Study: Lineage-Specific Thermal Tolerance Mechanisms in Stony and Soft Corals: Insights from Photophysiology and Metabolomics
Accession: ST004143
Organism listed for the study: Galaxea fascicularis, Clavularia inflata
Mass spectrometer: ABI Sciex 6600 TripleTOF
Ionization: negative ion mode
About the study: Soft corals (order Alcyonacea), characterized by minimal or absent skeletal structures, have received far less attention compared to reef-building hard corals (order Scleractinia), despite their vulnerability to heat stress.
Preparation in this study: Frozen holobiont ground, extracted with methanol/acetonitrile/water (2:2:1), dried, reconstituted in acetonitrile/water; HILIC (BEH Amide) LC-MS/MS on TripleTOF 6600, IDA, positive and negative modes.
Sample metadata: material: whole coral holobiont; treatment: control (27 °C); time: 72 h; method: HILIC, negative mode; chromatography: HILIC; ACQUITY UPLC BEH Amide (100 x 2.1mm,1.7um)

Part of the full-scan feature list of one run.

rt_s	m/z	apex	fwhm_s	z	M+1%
239	401.2392	2.0e4	5	1	21
239	705.3328	5.8e3	7	1	41
240	616.2630	2.4e3	5	-	-
241	174.9925	1.9e4	67	-	-
241	712.3288	8.9e3	5	1	39
241	274.9934	3.6e3	12	-	-
242	268.9975	2.6e4	3	1	8
242	259.0133	1.2e4	3	1	9
242	333.0491	2.3e3	3	-	-
242	405.0623	2.3e3	3	-	-
243	421.2078	5.7e3	5	1	22
243	472.2767	5.0e3	5	1	21
243	469.0998	3.5e3	3	-	-
243	114.9359	3.4e3	67	-	-
243	699.1947	2.3e3	3	1	56
243	594.3598	7.8e3	4	1	35
243	488.2705	7.7e3	4	1	25
243	604.2877	6.4e3	14	1	41
243	337.9053	2.4e3	7	-	-
243	605.2892	2.4e3	16	-	-
244	657.3559	5.3e3	3	1	35
244	194.9056	4.2e3	5	-	-
244	202.0530	2.9e3	6	-	-
244	458.2604	2.7e3	5	1	24
245	116.9296	6.0e3	66	-	-
245	838.3984	3.2e3	4	1	62
245	220.0821	2.7e3	8	-	-
245	442.2655	2.4e3	9	-	-
246	283.0784	1.3e4	7	1	12
246	256.0588	7.7e3	7	1	10
247	201.1239	2.6e3	4	-	-
248	249.9749	1.3e4	72	-	-
248	431.2277	4.5e3	4	1	20
248	428.2502	3.9e3	10	-	-
248	490.2331	3.8e3	5	1	26
252	221.0927	4.3e3	6	-	-
252	796.4349	3.6e3	5	1	38
253	284.1722	3.3e3	4	-	-
253	274.9933	3.1e3	12	-	-
253	282.0843	3.0e3	7	-	-
